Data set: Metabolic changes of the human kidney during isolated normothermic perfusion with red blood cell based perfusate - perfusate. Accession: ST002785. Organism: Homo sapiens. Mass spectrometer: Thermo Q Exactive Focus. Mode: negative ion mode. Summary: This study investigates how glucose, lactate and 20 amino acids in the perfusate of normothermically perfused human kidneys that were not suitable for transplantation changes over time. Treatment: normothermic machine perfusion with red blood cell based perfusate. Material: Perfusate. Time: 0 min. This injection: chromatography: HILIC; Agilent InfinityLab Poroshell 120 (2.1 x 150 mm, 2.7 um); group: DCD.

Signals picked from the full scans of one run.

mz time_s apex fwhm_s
570.848 775 1.7e5 27
659.986 775 4.8e4 39
274.916 775 1.8e5 32
681.968 775 3.6e4 19
175.021 775 1.5e5 3
143.035 775 4.2e4 11
249.986 775 3.9e4 4
151.061 775 3.3e4 15
103.004 776 7.5e4 69
119.001 776 4.9e4 25
132.030 776 4.6e4 8
444.076 776 3.1e4 7
163.024 776 1.1e5 11
235.953 776 5.9e4 6
486.021 776 4.1e4 3
371.063 776 3.6e4 5
354.891 776 3.5e4 16
122.033 776 4.5e4 16
179.056 776 3.3e4 6
178.980 776 3.3e4 5
204.913 776 3.2e4 7
157.050 777 1.4e5 27
115.040 777 1.2e5 138
149.108 777 3.3e4 8
213.186 777 3.3e4 3
161.045 777 2.5e5 15
133.014 777 2.3e5 15
175.016 777 2.1e5 7
166.022 777 1.9e5 15
247.990 777 1.8e5 5
370.061 777 1.8e5 30
186.077 777 1.2e5 19
485.026 777 5.6e4 23
111.000 777 5.5e4 20
214.911 777 5.1e4 20
304.078 777 3.4e4 5
129.019 777 2.6e5 3
134.973 777 1.5e5 23
239.016 777 1.2e5 5
348.104 777 1.1e5 18
162.041 777 9.8e4 8
189.077 777 7.6e4 13
197.014 777 5.4e4 4
111.020 777 5.3e4 6
98.967 777 5.3e4 58
290.107 777 4.2e4 4
145.051 777 3.5e4 4
115.007 778 2.4e5 2
115.004 778 5.2e4 26
174.041 778 3.8e4 4
234.379 778 3.1e4 2
158.046 778 6.5e4 20
140.973 778 2.0e5 2
177.040 778 1.6e5 14
315.041 779 2.5e5 7
205.035 779 1.5e5 12
191.055 779 7.5e4 12
85.029 779 7.1e4 33
76.979 779 4.3e4 3
159.030 779 3.5e4 6
172.901 779 7.8e4 43
140.987 779 5.4e4 15
358.107 779 5.2e4 12
353.010 779 3.7e4 12
188.966 779 3.3e4 7
149.009 780 7.8e4 10
205.071 780 5.2e4 14
139.017 780 3.1e4 18
129.019 781 2.9e5 29
194.410 781 6.3e4 62
174.893 781 2.8e5 2
111.009 781 1.2e5 26
190.035 781 7.7e4 9
80.012 781 1.2e5 11
175.006 781 6.0e4 32
343.994 781 3.6e4 6
234.894 781 3.2e4 11
94.990 782 8.2e4 277
221.066 782 4.9e4 9
180.900 782 8.7e4 28
193.023 782 9.6e4 16
287.397 782 4.8e4 14
172.089 782 4.0e4 44
141.062 783 1.6e5 3
119.070 783 5.2e4 11
209.030 783 3.9e4 11
176.655 783 3.1e4 8
270.062 783 5.7e4 6
202.035 783 4.6e4 17
207.014 783 4.4e4 45
290.077 783 3.9e4 6
158.956 783 3.6e4 34
174.892 783 2.0e5 1
140.970 783 1.1e5 2
125.900 784 4.7e4 2
174.895 784 2.9e5 3
156.893 784 4.7e4 27
311.168 785 3.1e4 5
182.997 785 3.1e4 10
141.061 786 1.3e5 9
235.923 786 3.3e4 14
145.077 786 3.1e4 19
115.007 786 2.8e5 11
548.866 787 2.3e5 49
125.900 787 3.8e4 3
141.063 787 8.1e4 3
605.955 787 3.7e4 25
167.987 787 3.5e4 23
221.104 787 4.8e4 29
130.087 788 7.1e4 83
175.012 788 3.8e4 2
125.900 788 4.3e4 2
176.655 788 3.4e4 11
80.975 789 2.5e5 43
88.988 789 2.2e5 14
463.045 789 1.4e5 127
140.973 789 9.0e4 5
156.894 789 3.9e4 20
79.957 789 3.1e4 1
76.970 790 4.9e4 8
123.022 790 1.0e5 276
174.907 791 7.9e4 23
308.900 791 3.1e4 32
128.951 792 3.1e4 10
95.980 793 9.5e4 25
115.007 793 2.5e5 6
173.282 794 4.1e4 17
174.896 794 2.8e5 7
464.037 794 1.6e5 363
200.953 794 1.1e5 331
388.876 794 8.7e4 45
176.655 794 3.9e4 3
305.875 794 6.6e4 19
467.047 795 7.6e4 24
174.906 795 4.1e4 5
98.972 795 3.2e4 22
125.900 796 3.8e4 10
174.893 796 2.6e5 2
533.067 796 3.2e4 8
351.924 796 2.1e5 124
88.988 797 2.3e5 49
84.009 797 6.0e4 34
76.970 797 4.9e4 6
175.019 797 2.9e5 22
174.910 798 4.1e4 1
76.979 798 3.1e4 5
174.893 798 2.4e5 2
140.971 798 6.0e4 2
115.007 800 2.7e5 10
406.840 800 3.9e4 16
119.069 800 5.2e4 32
78.958 801 2.9e5 10
174.894 801 2.6e5 3
638.006 801 7.7e4 190
140.971 801 5.8e4 3
118.999 802 4.7e4 6
154.966 803 3.5e4 64
746.808 803 4.0e4 4
76.979 804 4.1e4 4
191.056 804 3.3e4 44
78.958 804 2.7e5 7
76.970 805 6.1e4 7
174.907 805 5.6e4 12
173.282 805 3.2e4 5
174.897 806 1.4e5 2
101.024 806 1.3e5 71
174.899 807 5.8e4 5
125.900 807 4.5e4 7
85.029 808 5.5e4 35
140.972 808 5.0e4 11
119.000 808 4.6e4 8
156.893 808 4.0e4 15
129.019 808 2.2e5 1
76.979 808 3.4e4 6
76.970 809 4.9e4 5
352.925 809 1.9e5 146
78.958 809 2.7e5 8
256.871 810 5.8e4 345
202.036 810 3.5e4 5
96.977 810 6.1e4 23
175.020 810 2.2e5 1
78.958 811 2.7e5 9
174.900 811 6.4e4 9
125.900 811 4.6e4 4
76.979 811 3.2e4 9
199.957 812 3.1e4 23
175.020 812 2.1e5 1
76.970 812 6.1e4 15
96.977 813 6.7e4 5
78.958 814 2.6e5 8
78.959 815 1.7e5 2
115.007 815 2.7e5 32
80.975 815 2.0e5 110
182.997 816 3.2e4 37
151.061 817 3.4e4 6
125.900 817 5.1e4 8
140.972 817 4.1e4 10
272.924 818 1.1e5 165
193.912 818 6.1e4 39
174.909 818 4.9e4 10
151.061 818 3.1e4 5
526.885 819 2.7e5 168
174.895 820 2.6e5 34
78.958 821 2.5e5 4
156.893 821 3.5e4 31
176.655 821 3.3e4 5
173.282 821 3.2e4 17
76.979 822 3.6e4 5
175.006 823 3.2e4 4
78.958 824 2.5e5 17
76.970 826 5.5e4 2
174.900 827 6.3e4 17
88.040 827 4.3e4 3
131.071 828 5.9e4 123
96.977 828 6.7e4 10
140.986 829 6.4e4 51
125.900 829 4.8e4 10
156.894 830 3.5e4 44
445.035 831 4.4e4 23
140.972 831 3.6e4 19
174.893 831 2.0e5 8
242.944 832 3.8e4 2
125.900 832 5.2e4 11
175.020 832 2.2e5 5
76.970 832 5.6e4 2
175.005 833 4.6e4 9
147.030 833 1.4e5 316
119.001 834 5.0e4 39
76.979 834 3.4e4 14
88.040 835 4.6e4 23
116.072 836 4.9e4 20
98.967 836 4.5e4 13
185.155 836 3.5e4 140
76.970 837 5.9e4 3
174.907 837 4.5e4 18
444.032 838 2.4e5 335
172.089 838 3.1e4 58
76.979 839 3.4e4 8
115.007 839 2.6e5 6
140.972 839 3.5e4 18
85.029 840 5.5e4 3
78.958 840 2.4e5 11
101.061 840 5.8e4 189
88.988 842 1.9e5 45
196.915 843 6.4e4 22
201.413 843 4.1e4 4
175.020 844 2.2e5 10
174.892 844 1.4e5 6
78.959 845 2.1e5 3
96.977 845 7.3e4 18
76.979 845 3.1e4 19
119.070 846 4.9e4 12
78.958 846 2.5e5 5
76.970 847 5.6e4 2
85.029 849 5.4e4 17
136.991 849 5.4e4 71
78.958 850 2.2e5 4
175.017 850 2.1e5 5
141.062 850 3.6e4 24
113.024 851 3.1e4 14
175.020 851 2.4e5 1
76.970 851 6.4e4 5
119.071 851 4.4e4 2
125.900 851 4.6e4 15
175.005 851 3.1e4 8
175.018 853 2.2e5 3
119.069 853 5.0e4 9
174.893 854 2.1e5 5
125.900 854 4.3e4 8
78.958 854 2.2e5 2
348.104 854 1.1e5 126
96.977 854 7.0e4 6
118.999 854 4.7e4 4
174.896 856 1.9e5 4
96.977 856 6.8e4 4
136.991 857 5.4e4 19
123.902 857 1.1e5 541
76.970 857 5.6e4 2
175.019 858 2.1e5 7
174.893 858 1.2e5 1
119.070 858 5.2e4 7
175.005 858 4.0e4 10
174.908 859 4.8e4 9
76.970 859 6.2e4 3
174.894 861 2.2e5 3
175.020 862 1.9e5 2
119.071 862 4.8e4 2
224.096 863 5.7e4 305
125.900 863 3.5e4 5
174.895 863 2.2e5 4
76.970 864 5.6e4 2
85.029 864 5.4e4 5
88.040 864 4.3e4 13
78.959 864 1.3e5 2
115.007 864 2.5e5 65
78.959 865 2.4e5 10
175.018 865 2.1e5 2
119.069 865 4.9e4 2
76.970 866 5.4e4 3
174.909 866 3.7e4 8
119.000 867 4.8e4 15
125.900 867 4.4e4 6
111.009 867 7.1e4 22
78.958 869 2.1e5 4
98.967 869 4.4e4 49
175.020 869 2.0e5 6
119.070 869 4.6e4 6
193.912 869 4.3e4 22
78.958 870 1.8e5 6
76.970 870 5.1e4 5
174.892 870 1.2e5 2
374.866 870 3.6e4 12
174.895 871 2.1e5 10
125.900 875 4.2e4 8
78.958 875 2.3e5 8
174.896 876 2.0e5 1
175.018 877 2.0e5 5
136.991 877 5.5e4 15
119.071 877 4.9e4 5
174.907 877 4.5e4 7
125.900 877 4.1e4 5
175.020 879 1.7e5 2
85.029 879 5.9e4 55
175.005 879 4.6e4 2
129.019 881 2.7e5 294
76.970 883 5.8e4 5
119.069 883 5.0e4 5
78.958 885 2.0e5 8
175.007 885 3.8e4 5
175.020 886 1.8e5 3
96.977 887 7.3e4 36
111.009 887 7.1e4 46
92.034 888 2.0e5 169
78.958 888 2.0e5 13
76.970 888 6.1e4 6
174.900 888 6.0e4 12
159.078 888 3.1e4 10
111.020 891 4.2e4 49
583.975 891 5.4e4 102
125.900 892 3.6e4 6
174.893 892 1.6e5 2
145.051 892 3.5e4 7
332.910 893 9.9e4 253
125.900 893 4.1e4 10
174.907 893 4.7e4 14
175.006 893 4.7e4 11
76.970 894 7.1e4 4
175.018 895 2.1e5 6
78.958 896 1.9e5 10
358.906 896 4.9e4 229
76.970 897 5.5e4 6
207.014 897 3.2e4 73
174.894 898 1.9e5 6
119.000 898 4.8e4 6
76.979 898 3.1e4 2
78.958 900 1.9e5 7
136.991 900 6.0e4 23
119.069 900 5.5e4 6
98.967 901 4.3e4 14
174.907 902 4.0e4 13
76.970 904 5.9e4 5
175.019 904 2.0e5 19
119.001 905 5.5e4 35
78.958 907 1.8e5 9
174.892 908 1.1e5 2
76.970 908 5.6e4 2
75.009 908 3.1e4 18
175.006 908 4.1e4 18
115.007 911 2.2e5 9
98.967 913 4.8e4 9
125.900 914 4.7e4 13
78.958 915 1.9e5 9
174.892 915 1.1e5 4
281.249 915 5.8e4 1
125.900 916 3.8e4 8
78.959 917 1.7e5 9
174.895 917 1.9e5 32
76.970 917 6.1e4 2
315.254 918 3.2e4 12
175.020 919 1.7e5 7
174.900 919 5.1e4 13
272.888 921 1.3e5 303
76.970 921 5.4e4 4
115.007 921 2.3e5 35
196.903 922 4.4e4 2
393.877 923 3.2e4 9
175.005 924 3.6e4 6
174.908 924 3.7e4 5
156.894 924 3.4e4 28
174.892 925 1.1e5 2
92.034 925 2.0e5 5
76.970 927 6.0e4 6
174.893 927 1.4e5 3
88.040 928 5.3e4 247
78.958 929 1.9e5 17
125.900 929 4.5e4 11
76.970 931 5.7e4 7
136.991 932 6.0e4 28
175.017 933 1.6e5 6
78.959 934 1.9e5 15
